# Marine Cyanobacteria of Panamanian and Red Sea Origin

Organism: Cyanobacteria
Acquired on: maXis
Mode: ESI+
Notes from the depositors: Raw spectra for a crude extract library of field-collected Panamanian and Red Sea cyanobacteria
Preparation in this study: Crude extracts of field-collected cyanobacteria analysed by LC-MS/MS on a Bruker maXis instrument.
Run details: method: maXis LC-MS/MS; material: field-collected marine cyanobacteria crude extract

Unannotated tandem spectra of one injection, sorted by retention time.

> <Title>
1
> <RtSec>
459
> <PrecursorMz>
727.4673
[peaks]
[185.0847]=44
[375.2519]=129
[376.2581]=50
[416.2496]=62
[417.2672]=45
[448.2262]=45
[640.9380]=44
[723.5027]=34
[724.5040]=68
[727.4617]=999

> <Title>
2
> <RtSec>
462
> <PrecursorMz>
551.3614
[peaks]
[142.0597]=58
[156.0775]=34
[181.0216]=19
[186.0872]=24
[191.0684]=19
[287.1435]=21
[425.2150]=19
[465.2464]=25
[467.5616]=21
[551.3561]=999

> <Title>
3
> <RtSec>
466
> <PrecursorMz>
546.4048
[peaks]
[121.0635]=237
[147.0749]=193
[247.2057]=211
[319.2186]=188
[331.2262]=339
[403.2360]=446
[465.2456]=232
[529.3694]=999
[530.3730]=308
[544.3239]=459

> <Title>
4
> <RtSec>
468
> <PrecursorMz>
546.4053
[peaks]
[133.0870]=214
[165.0942]=230
[290.1025]=287
[291.2359]=463
[334.1299]=287
[403.2345]=608
[529.3761]=753
[530.3745]=287
[544.3231]=394
[546.3975]=999

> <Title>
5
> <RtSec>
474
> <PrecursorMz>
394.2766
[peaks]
[105.0709]=431
[121.0654]=687
[149.0236]=999
[149.1312]=456
[167.0379]=487
[193.0376]=415
[262.2258]=480
[271.1544]=855
[293.1656]=687
[294.1939]=480

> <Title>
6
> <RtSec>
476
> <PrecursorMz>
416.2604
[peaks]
[133.1028]=215
[140.1082]=166
[189.0446]=134
[207.0818]=148
[271.1563]=231
[373.2341]=213
[399.3341]=110
[413.2609]=255
[414.2623]=112
[416.2545]=999

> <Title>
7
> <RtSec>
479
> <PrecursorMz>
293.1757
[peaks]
[99.0457]=82
[109.1004]=56
[123.1217]=71
[131.0865]=49
[181.0473]=69
[189.1692]=116
[211.1516]=72
[291.2293]=62
[293.1736]=999

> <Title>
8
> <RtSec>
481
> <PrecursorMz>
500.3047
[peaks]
[171.0641]=57
[187.0651]=20
[290.1002]=497
[291.1030]=105
[292.1149]=117
[293.1165]=25
[293.1515]=19
[381.2595]=18
[485.3449]=25
[500.2992]=999

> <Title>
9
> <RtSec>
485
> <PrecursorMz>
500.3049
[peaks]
[139.0065]=17
[171.0620]=30
[193.0943]=12
[271.1342]=25
[290.1002]=556
[291.1047]=91
[292.1158]=98
[293.1216]=25
[381.2579]=23
[500.2978]=999

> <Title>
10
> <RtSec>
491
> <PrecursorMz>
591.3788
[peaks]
[97.9637]=73
[155.1122]=42
[285.1802]=62
[315.1613]=999
[316.1664]=226
[317.1696]=44
[319.2203]=49
[333.1711]=248
[334.1821]=76
[558.2624]=62

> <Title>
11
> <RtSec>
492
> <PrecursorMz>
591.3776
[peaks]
[79.0699]=84
[103.1184]=67
[175.0776]=65
[315.1630]=999
[316.1664]=475
[318.1703]=79
[319.2070]=68
[333.1731]=334
[334.1791]=138
[591.3853]=88

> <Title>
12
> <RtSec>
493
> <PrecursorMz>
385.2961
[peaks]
[105.0695]=53
[121.0626]=77
[140.1072]=506
[141.1038]=57
[148.0526]=79
[255.1348]=76
[315.1593]=59
[347.2441]=79
[383.2241]=72
[385.2934]=999
